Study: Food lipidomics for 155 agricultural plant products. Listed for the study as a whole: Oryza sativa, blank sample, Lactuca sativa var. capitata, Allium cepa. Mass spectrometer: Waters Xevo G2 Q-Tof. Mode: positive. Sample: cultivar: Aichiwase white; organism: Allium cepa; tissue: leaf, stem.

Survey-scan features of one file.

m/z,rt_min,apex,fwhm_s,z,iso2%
144.981,2.06,6.8e2,3,-,-
582.405,2.06,6.2e2,7,-,-
759.405,2.06,5.7e2,2,-,-
149.026,2.06,4.9e2,3,-,-
118.085,2.06,4.9e2,5,-,-
177.059,2.06,3.9e2,2,-,-
771.509,2.06,3.8e2,2,-,-
828.529,2.06,2.8e2,3,-,-
336.324,2.06,6.8e2,3,-,-
838.542,2.06,6.0e2,2,-,-
798.484,2.06,4.5e2,1,-,-
755.478,2.07,7.9e2,3,-,-
657.430,2.07,2.7e2,8,-,-
840.538,2.07,6.9e2,2,-,-
692.413,2.07,6.1e2,3,-,-
1161.279,2.07,4.8e2,4,-,-
812.507,2.07,4.8e2,2,-,-
889.538,2.07,4.7e2,2,-,-
175.151,2.07,4.2e2,4,-,-
269.198,2.08,3.0e2,2,-,-
612.216,2.08,3.4e2,1,-,-
673.452,2.08,3.4e2,3,-,-
242.247,2.09,1.5e3,5,-,-
260.210,2.09,6.9e2,3,-,-
675.450,2.09,6.9e2,4,-,-
780.451,2.09,3.7e2,2,-,-
698.456,2.09,3.5e2,2,-,-
609.277,2.09,2.8e2,2,-,-
436.299,2.09,5.4e2,1,-,-
826.523,2.09,4.9e2,2,-,-
839.505,2.09,4.4e2,2,-,-
300.289,2.09,4.3e2,8,-,-
325.288,2.09,4.1e2,2,-,-
611.201,2.09,3.9e2,5,-,-
457.060,2.09,3.7e2,2,-,-
836.519,2.10,6.8e2,2,1,-
188.959,2.10,5.9e2,3,-,-
828.514,2.10,4.2e2,4,-,-
241.201,2.10,3.5e2,4,-,-
617.446,2.10,3.0e2,2,-,-
770.460,2.10,8.1e2,4,-,-
449.298,2.10,6.6e2,5,-,-
435.293,2.11,8.7e2,5,-,-
820.515,2.11,4.7e2,4,-,-
673.424,2.11,4.2e2,5,-,-
701.462,2.11,4.2e2,5,-,-
842.544,2.11,2.8e2,6,-,-
620.437,2.13,1.5e3,4,1,-
609.450,2.13,7.8e2,5,-,-
583.411,2.13,6.5e2,4,-,-
312.363,2.13,1.4e3,3,-,-
771.507,2.13,1.1e3,4,1,-
787.499,2.13,7.3e2,3,-,-
789.517,2.13,5.8e2,4,-,-
822.550,2.13,5.3e2,4,-,-
841.558,2.13,3.3e2,5,-,-
442.395,2.13,3.0e2,4,-,-
512.332,2.14,8.7e2,3,1,-
352.321,2.14,8.2e2,4,-,-
829.516,2.14,6.0e2,3,-,-
190.958,2.14,5.8e2,7,-,-
822.519,2.14,4.4e2,6,-,-
615.405,2.14,3.7e2,5,-,-
588.362,2.15,1.3e3,5,-,-
625.452,2.15,6.6e2,5,-,-
867.973,2.15,5.8e2,4,-,-
1157.302,2.15,4.3e2,2,-,-
694.463,2.15,3.1e2,5,-,-
867.464,2.16,1.3e3,3,-,-
588.371,2.16,1.0e3,5,-,-
624.442,2.16,9.2e2,4,-,-
567.316,2.16,7.1e2,3,-,-
633.413,2.16,5.4e2,5,-,-
701.451,2.16,3.2e2,4,-,-
867.209,2.17,1.0e3,3,-,-
617.412,2.17,9.4e2,5,-,-
840.539,2.17,6.0e2,7,-,-
1137.669,2.17,5.1e2,3,-,-
845.499,2.17,3.8e2,7,-,-
843.476,2.17,3.3e2,4,-,-
569.386,2.18,1.4e3,6,-,-
712.469,2.18,1.4e3,4,-,-
838.525,2.18,1.0e3,7,-,-
1016.299,2.18,4.0e2,2,-,-
146.978,2.18,2.7e2,8,-,-
713.462,2.19,6.5e2,4,-,-
144.979,2.19,3.1e2,4,-,-
717.420,2.20,6.6e2,3,-,-
179.072,2.20,6.0e2,4,-,-
634.418,2.21,9.8e2,7,-,-
640.409,2.21,3.5e2,3,-,-
634.406,2.22,1.0e3,5,-,-
338.275,2.22,3.6e2,6,-,-
107.071,2.22,3.0e2,3,-,-
170.129,2.23,1.0e3,4,-,-
620.428,2.23,5.6e2,3,-,-
714.522,2.23,3.9e2,6,-,-
633.421,2.23,3.8e2,9,-,-
655.427,2.23,3.4e2,5,-,-
676.472,2.24,3.7e2,11,-,-
826.515,2.24,3.0e2,6,-,-
377.266,2.25,6.6e2,8,-,-
337.275,2.26,1.2e3,5,-,-
149.932,2.26,8.3e2,12,-,-
188.959,2.26,7.7e2,21,-,-
300.288,2.26,6.9e2,9,-,-
389.264,2.26,5.4e2,3,-,-
690.490,2.26,4.7e2,5,-,-
435.284,2.26,4.4e2,4,-,-
149.022,2.26,4.1e2,14,-,-
662.440,2.28,1.1e3,4,-,-
245.225,2.28,1.1e3,4,-,-
185.117,2.28,9.3e2,4,-,-
629.462,2.29,5.2e2,8,-,-
650.442,2.29,4.4e2,7,-,-
633.434,2.29,3.0e2,7,-,-
603.426,2.30,6.0e2,7,-,-
149.027,2.30,3.5e2,7,-,-
690.512,2.30,3.5e2,5,-,-
928.589,2.30,3.1e2,6,-,-
816.536,2.31,4.8e2,5,-,-
591.257,2.31,3.7e2,3,-,-
800.510,2.32,1.5e3,5,1,-
616.416,2.32,7.2e2,4,-,-
1133.333,2.32,5.5e2,3,-,-
646.457,2.32,1.2e3,6,1,-
691.443,2.32,7.4e2,3,-,-
496.423,2.32,6.6e2,2,-,-
170.132,2.32,5.7e2,11,-,-
810.532,2.32,4.1e2,6,-,-
743.457,2.32,3.2e2,5,-,-
1132.995,2.34,1.5e3,4,-,-
1131.658,2.34,1.4e3,3,3,-
633.399,2.34,4.6e2,9,-,-
986.595,2.34,4.2e2,6,-,-
715.456,2.34,3.8e2,2,-,-
581.396,2.35,8.1e2,9,-,-
632.398,2.35,4.2e2,5,-,-
630.477,2.35,3.8e2,3,-,-
721.469,2.35,5.9e2,7,-,-
704.477,2.35,5.5e2,8,-,-
721.430,2.35,4.6e2,5,-,-
568.430,2.35,4.1e2,5,-,-
985.608,2.35,2.9e2,5,-,-
278.246,2.35,2.8e2,3,-,-
984.584,2.36,4.3e2,6,-,-
826.528,2.38,1.5e3,6,-,-
738.481,2.38,1.4e3,3,-,-
619.439,2.38,1.3e3,13,1,-
743.432,2.38,8.5e2,4,-,-
580.399,2.38,8.3e2,7,-,-
559.400,2.38,8.3e2,6,-,-
326.300,2.40,5.3e2,4,-,-
620.439,2.40,4.3e2,7,-,-
639.400,2.40,4.0e2,4,-,-
661.464,2.40,3.5e2,6,-,-
601.349,2.41,5.2e2,5,-,-
349.250,2.41,5.2e2,5,-,-
149.021,2.41,4.6e2,16,-,-
681.474,2.41,3.4e2,5,-,-
660.484,2.41,3.1e2,10,-,-
170.125,2.43,4.5e2,13,-,-
773.527,2.43,3.3e2,7,-,-
188.956,2.44,6.4e2,20,-,-
766.431,2.44,4.9e2,3,-,-
838.536,2.45,2.9e2,8,-,-
710.456,2.46,1.3e3,4,-,-
853.494,2.46,1.0e3,5,-,-
331.286,2.46,5.8e2,5,-,-
193.159,2.46,4.1e2,4,-,-
161.096,2.46,4.0e2,3,-,-
271.276,2.48,7.1e2,10,-,-
639.428,2.48,7.1e2,8,-,-
680.491,2.48,7.0e2,7,-,-
283.207,2.48,3.2e2,10,-,-
547.410,2.48,2.8e2,8,-,-
607.401,2.50,1.1e3,7,-,-
623.414,2.50,4.1e2,5,-,-
175.148,2.50,3.3e2,10,-,-
760.481,2.50,3.0e2,6,-,-
802.533,2.50,3.0e2,7,-,-
547.397,2.52,3.7e2,11,-,-
167.104,2.53,6.6e2,5,-,-
675.474,2.53,5.1e2,10,-,-
645.409,2.53,4.4e2,7,-,-
602.315,2.53,3.2e2,7,-,-
627.462,2.53,3.1e2,10,-,-
548.390,2.53,2.9e2,10,-,-
728.493,2.55,8.1e2,6,-,-
659.476,2.55,6.3e2,10,-,-
371.107,2.55,3.9e2,12,-,-
676.468,2.55,3.8e2,4,-,-
691.500,2.55,2.8e2,5,-,-
299.205,2.57,3.0e2,8,-,-
182.118,2.57,2.9e2,8,-,-
415.298,2.59,1.4e3,8,-,-
840.559,2.59,5.5e2,7,-,-
144.981,2.59,3.3e2,16,-,-
625.434,2.60,3.5e2,13,-,-
187.129,2.60,3.3e2,15,-,-
187.136,2.63,4.8e2,9,-,-
643.459,2.63,4.8e2,13,-,-
351.267,2.63,4.5e2,6,-,-
661.453,2.63,3.5e2,10,-,-
1077.902,2.63,3.3e2,13,-,-
403.299,2.63,2.8e2,7,-,-
662.449,2.65,4.2e2,9,-,-
509.362,2.69,1.4e3,7,-,-
986.610,2.69,7.5e2,6,-,-
968.588,2.69,7.5e2,8,1,-
1077.570,2.69,5.5e2,7,-,-
600.330,2.69,4.6e2,12,-,-
600.296,2.69,3.7e2,15,-,-
678.445,2.69,2.7e2,7,-,-
625.459,2.70,5.4e2,9,-,-
1076.895,2.70,4.9e2,5,-,-
973.573,2.70,4.3e2,3,-,-
791.520,2.70,3.2e2,16,1,-
734.468,2.72,7.8e2,5,-,-
773.513,2.72,6.8e2,11,-,-
222.161,2.72,3.3e2,7,-,-
271.278,2.72,2.7e2,8,-,-
968.619,2.73,4.2e2,10,-,-
365.244,2.73,3.1e2,7,-,-
814.540,2.75,7.8e2,8,-,-
827.492,2.75,7.7e2,12,-,-
842.540,2.75,5.5e2,6,-,-
328.323,2.76,7.2e2,16,-,-
190.958,2.76,6.2e2,24,-,-
843.560,2.76,4.0e2,5,-,-
789.521,2.76,3.3e2,14,-,-
814.560,2.78,6.7e2,9,1,-
801.510,2.78,6.2e2,5,-,-
659.461,2.78,5.8e2,7,-,-
757.471,2.78,4.8e2,6,-,-
367.267,2.78,3.8e2,12,-,-
1072.572,2.82,7.3e2,5,-,-
454.309,2.82,3.2e2,11,-,-
788.510,2.84,1.6e3,7,-,-
601.339,2.84,1.0e3,12,-,-
1072.223,2.84,9.5e2,9,-,-
228.195,2.84,7.9e2,6,-,-
1071.570,2.84,7.5e2,4,3,-
421.296,2.84,2.9e2,8,-,-
567.412,2.86,1.6e3,6,-,-
520.355,2.86,8.2e2,8,-,-
827.570,2.86,3.2e2,9,1,-
813.550,2.88,9.8e2,5,-,-
492.362,2.88,4.5e2,18,-,-
600.339,2.88,4.5e2,9,-,-
299.201,2.90,5.6e2,8,-,-
782.564,2.90,3.3e2,6,-,-
1599.840,2.91,1.1e3,4,-,-
826.548,2.91,7.7e2,15,-,-
391.289,2.91,7.4e2,6,-,-
568.422,2.91,7.0e2,9,-,-
175.150,2.91,4.4e2,6,-,-
819.558,2.91,4.0e2,4,-,-
171.153,2.91,2.8e2,19,-,-
170.129,2.93,7.1e2,25,-,-
1072.904,2.93,6.1e2,3,-,-
971.624,2.93,3.8e2,5,-,-
755.502,2.94,1.0e3,5,-,-
149.929,2.94,9.3e2,5,-,-
829.511,2.94,8.4e2,6,-,-
714.503,2.94,4.7e2,9,-,-
856.576,2.94,3.2e2,7,-,-
566.419,2.94,3.1e2,5,-,-
790.493,2.96,1.1e3,4,-,-
777.483,2.96,9.2e2,6,-,-
849.579,2.96,7.0e2,5,-,-
757.508,2.96,2.8e2,7,-,-
628.464,2.97,1.5e3,2,-,-
502.406,2.97,1.4e3,5,1,-
847.565,2.97,7.3e2,3,-,-
795.510,2.97,6.8e2,3,1,-
791.545,2.97,6.5e2,2,-,-
664.447,2.97,6.1e2,4,-,-
170.124,2.97,5.0e2,3,-,-
848.547,2.97,4.1e2,4,-,-
737.500,2.97,3.9e2,4,-,-
118.091,2.97,2.7e2,3,-,-
170.132,2.97,4.9e2,14,-,-
794.528,2.98,1.2e3,7,-,-
188.962,2.98,3.5e2,4,-,-
756.508,2.98,3.4e2,7,-,-
618.414,3.00,4.8e2,12,-,-
144.981,3.00,3.9e2,4,-,-
569.417,3.00,3.5e2,3,-,-
149.931,3.01,9.8e2,51,-,-
467.365,3.01,5.3e2,8,-,-
600.285,3.01,3.2e2,7,-,-
660.537,3.02,6.8e2,5,-,-
565.401,3.04,6.7e2,5,-,-
441.792,3.04,5.8e2,7,-,-
617.418,3.06,1.3e3,7,-,-
690.493,3.06,3.8e2,13,-,-
854.597,3.06,3.6e2,13,-,-
788.570,3.06,2.8e2,7,-,-
367.266,3.06,2.8e2,11,-,-
659.477,3.06,2.8e2,14,-,-
434.801,3.07,3.7e2,11,-,-
449.339,3.09,1.1e3,6,-,-
261.148,3.09,9.0e2,6,-,-
803.556,3.09,3.2e2,13,-,-
411.779,3.09,2.9e2,7,-,-
413.266,3.12,1.6e3,7,-,-
450.360,3.12,6.0e2,8,-,-
422.329,3.12,3.5e2,7,-,-
791.533,3.14,1.6e3,8,1,-
613.481,3.14,1.3e3,11,-,-
629.487,3.14,7.0e2,9,-,-
170.128,3.14,6.3e2,13,-,-
815.548,3.17,9.0e2,12,1,-
629.472,3.17,7.0e2,9,-,-
812.570,3.17,5.7e2,9,-,-
611.468,3.17,4.9e2,8,-,-
430.798,3.17,3.1e2,8,-,-
823.581,3.17,3.1e2,6,-,-
826.581,3.20,1.3e3,7,-,-
804.536,3.20,9.9e2,9,-,-
800.553,3.20,9.7e2,8,1,-
754.510,3.20,9.4e2,7,-,-
338.265,3.20,9.1e2,9,-,-
530.439,3.20,7.2e2,7,-,-
664.505,3.20,6.6e2,5,-,-
712.494,3.20,3.8e2,12,-,-
727.492,3.20,3.3e2,9,-,-
338.261,3.21,1.0e3,9,-,-
849.579,3.21,9.5e2,10,-,-
188.958,3.21,8.6e2,31,-,-
814.564,3.21,7.3e2,15,-,-
851.595,3.21,4.6e2,9,-,-
645.464,3.21,2.9e2,8,-,-
842.544,3.22,9.3e2,9,-,-
770.526,3.22,7.6e2,8,1,-
949.615,3.22,6.0e2,5,-,-
423.306,3.22,4.5e2,5,-,-
948.627,3.22,3.8e2,10,-,-
805.550,3.22,2.7e2,7,-,-
765.464,3.23,1.5e3,4,-,-
780.555,3.23,5.5e2,7,-,-
824.577,3.23,4.3e2,12,-,-
758.559,3.24,6.3e2,15,-,-
756.540,3.26,9.0e2,6,-,-
757.518,3.26,7.1e2,9,-,-
835.557,3.26,3.5e2,11,-,-
850.564,3.27,1.3e3,7,-,-
931.535,3.27,1.1e3,4,-,-
615.497,3.27,8.6e2,7,-,-
690.479,3.27,3.1e2,5,-,-
833.529,3.28,1.5e3,5,-,-
774.561,3.28,1.2e3,10,-,-
568.413,3.28,1.1e3,4,-,-
147.932,3.28,1.0e3,27,-,-
581.453,3.28,6.9e2,4,-,-
308.254,3.28,6.7e2,4,-,-
613.458,3.28,4.1e2,2,-,-
597.408,3.28,3.6e2,2,-,-
834.553,3.29,6.5e2,3,-,-
782.517,3.29,5.7e2,3,-,-
371.320,3.29,4.9e2,10,-,-
720.479,3.29,4.3e2,2,-,-
392.294,3.29,1.1e3,5,-,-
740.507,3.29,9.2e2,3,-,-
760.476,3.29,8.3e2,1,-,-
389.134,3.30,1.3e3,4,-,-
775.571,3.30,8.8e2,3,-,-
395.344,3.30,4.7e2,5,-,-
797.556,3.30,4.7e2,2,-,-
785.516,3.30,1.5e3,2,-,-
583.416,3.30,1.4e3,12,-,-
589.491,3.30,9.2e2,2,-,-
615.506,3.30,5.7e2,3,-,-
667.436,3.30,5.6e2,4,-,-
692.486,3.30,4.6e2,2,-,-
768.475,3.30,4.1e2,3,-,-
758.577,3.30,3.4e2,5,-,-
768.520,3.30,2.8e2,3,-,-
767.491,3.31,1.6e3,3,-,-
567.425,3.31,1.3e3,2,-,-
389.127,3.31,1.1e3,3,-,-
851.597,3.31,7.7e2,2,-,-
775.562,3.31,5.6e2,6,-,-
812.584,3.31,5.4e2,8,-,-
793.564,3.31,4.0e2,4,-,-
688.476,3.31,3.8e2,4,-,-
778.533,3.31,3.2e2,7,-,-
991.514,3.31,2.9e2,3,-,-
662.494,3.31,2.8e2,3,-,-
777.552,3.31,7.5e2,5,-,-
589.464,3.31,5.3e2,8,-,-
118.088,3.31,4.8e2,11,-,-
840.530,3.31,4.6e2,4,-,-
860.610,3.31,4.3e2,3,-,-
207.163,3.31,3.0e2,10,-,-
360.329,3.31,2.9e2,6,-,-
810.571,3.32,1.5e3,9,-,-
761.493,3.32,9.6e2,5,-,-
279.156,3.32,7.9e2,6,-,-
